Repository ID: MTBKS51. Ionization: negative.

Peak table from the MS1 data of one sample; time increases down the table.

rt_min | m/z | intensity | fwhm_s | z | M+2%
1.62 | 483.918 | 1.1e1 | 6 | - | -
1.62 | 688.036 | 7.1e0 | 2 | - | -
1.62 | 134.984 | 6.6e0 | 5 | - | -
1.62 | 509.055 | 1.3e1 | 5 | - | -
1.62 | 213.877 | 6.1e0 | 4 | - | -
1.63 | 168.890 | 1.7e1 | 7 | - | -
1.63 | 1024.156 | 1.3e1 | 5 | - | -
1.64 | 457.957 | 3.2e1 | 3 | - | -
1.64 | 718.054 | 2.4e1 | 3 | - | -
1.64 | 129.038 | 5.1e0 | 5 | - | -
1.65 | 758.008 | 4.1e1 | 3 | 1 | -
1.65 | 1152.006 | 2.1e1 | 7 | - | -
1.65 | 413.942 | 1.6e1 | 6 | - | -
1.66 | 691.017 | 2.6e1 | 5 | - | -
1.66 | 557.000 | 1.1e1 | 5 | - | -
1.66 | 1128.007 | 1.1e1 | 4 | - | -
1.67 | 869.918 | 9.1e0 | 6 | - | -
1.67 | 577.949 | 7.1e0 | 4 | - | -
1.67 | 1098.047 | 6.1e0 | 4 | - | -
1.67 | 103.917 | 5.1e0 | 4 | - | -
1.67 | 164.891 | 4.7e0 | 5 | - | -
1.67 | 565.039 | 3.5e1 | 3 | - | -
1.67 | 116.016 | 3.4e1 | 9 | - | -
1.67 | 278.074 | 2.0e1 | 3 | - | -
1.67 | 226.878 | 1.9e1 | 12 | - | -
1.67 | 1100.064 | 1.5e1 | 3 | - | -
1.67 | 183.006 | 9.3e0 | 3 | - | -
1.68 | 718.063 | 2.8e1 | 5 | - | -
1.68 | 719.064 | 2.4e1 | 4 | - | -
1.68 | 358.593 | 1.7e1 | 6 | - | -
1.68 | 1152.025 | 1.4e1 | 5 | - | -
1.68 | 509.906 | 1.3e1 | 8 | - | -
1.69 | 457.942 | 3.1e1 | 5 | - | -
1.69 | 195.034 | 3.0e1 | 7 | - | -
1.69 | 891.173 | 2.0e1 | 6 | - | -
1.69 | 760.002 | 1.5e1 | 2 | - | -
1.69 | 920.869 | 1.1e1 | 6 | - | -
1.69 | 446.920 | 9.0e0 | 3 | - | -
1.70 | 767.956 | 3.3e1 | 4 | - | -
1.70 | 1134.016 | 2.7e1 | 3 | - | -
1.70 | 227.026 | 2.4e1 | 4 | - | -
1.70 | 870.949 | 1.7e1 | 4 | - | -
1.70 | 247.847 | 1.4e1 | 4 | - | -
1.70 | 661.063 | 1.2e1 | 10 | - | -
1.72 | 527.959 | 3.5e1 | 6 | - | -
1.72 | 297.966 | 1.4e1 | 6 | - | -
1.72 | 452.032 | 1.2e1 | 5 | - | -
1.73 | 266.893 | 3.1e1 | 3 | - | -
1.73 | 485.894 | 1.4e1 | 5 | - | -
1.73 | 414.952 | 5.1e0 | 3 | - | -
1.73 | 116.931 | 1.6e1 | 5 | - | -
1.75 | 452.024 | 9.1e0 | 6 | - | -
1.75 | 126.947 | 8.9e0 | 3 | - | -
1.76 | 103.920 | 1.0e1 | 12 | - | -
1.76 | 170.942 | 6.3e0 | 3 | - | -
1.76 | 159.899 | 5.3e0 | 3 | - | -
1.77 | 505.052 | 8.1e0 | 4 | - | -
1.77 | 158.897 | 3.1e0 | 6 | - | -
1.78 | 1075.318 | 3.4e1 | 3 | - | -
1.78 | 102.947 | 1.6e1 | 8 | - | -
1.78 | 117.932 | 5.1e0 | 4 | - | -
1.78 | 631.183 | 3.4e1 | 6 | - | -
1.80 | 162.984 | 5.9e0 | 6 | - | -
1.84 | 120.995 | 3.8e1 | 5 | - | -
1.84 | 272.086 | 9.1e0 | 5 | - | -
1.84 | 773.211 | 2.5e1 | 5 | - | -
1.84 | 130.049 | 1.0e1 | 3 | - | -
1.85 | 773.235 | 2.8e1 | 5 | - | -
1.85 | 178.976 | 6.1e0 | 3 | - | -
1.89 | 128.031 | 8.1e0 | 4 | - | -
1.89 | 664.049 | 3.9e1 | 4 | - | -
1.89 | 631.167 | 3.1e1 | 3 | - | -
1.89 | 119.050 | 1.1e1 | 4 | - | -
1.89 | 173.870 | 5.1e0 | 9 | - | -
1.90 | 1339.386 | 3.6e1 | 5 | - | -
1.90 | 1340.419 | 2.1e1 | 5 | - | -
1.90 | 456.949 | 6.3e0 | 5 | - | -
1.91 | 630.196 | 1.1e1 | 3 | - | -
1.91 | 669.680 | 9.6e0 | 4 | - | -
1.91 | 162.887 | 8.1e0 | 4 | - | -
1.92 | 520.085 | 7.1e0 | 6 | - | -
1.93 | 1081.313 | 1.0e1 | 8 | - | -
1.94 | 936.303 | 1.3e1 | 4 | - | -
1.95 | 618.946 | 4.1e0 | 5 | - | -
1.95 | 178.053 | 2.5e1 | 3 | - | -
1.95 | 912.240 | 1.3e1 | 4 | 1 | -
1.96 | 340.103 | 2.3e1 | 5 | - | -
1.97 | 130.087 | 3.4e1 | 3 | - | -
1.97 | 306.074 | 2.4e1 | 4 | - | -
1.97 | 116.927 | 1.6e1 | 7 | - | -
1.97 | 765.200 | 1.3e1 | 3 | - | -
1.97 | 568.081 | 1.3e1 | 6 | - | -
1.98 | 386.062 | 1.6e1 | 4 | - | -
1.98 | 777.226 | 1.4e1 | 4 | - | -
1.98 | 183.011 | 1.4e1 | 4 | - | -
1.98 | 323.103 | 7.1e0 | 3 | - | -
1.99 | 152.894 | 5.5e0 | 4 | - | -
1.99 | 1082.350 | 4.1e0 | 3 | - | -
2.00 | 1111.331 | 1.3e1 | 4 | - | -
2.00 | 162.896 | 8.2e0 | 4 | - | -
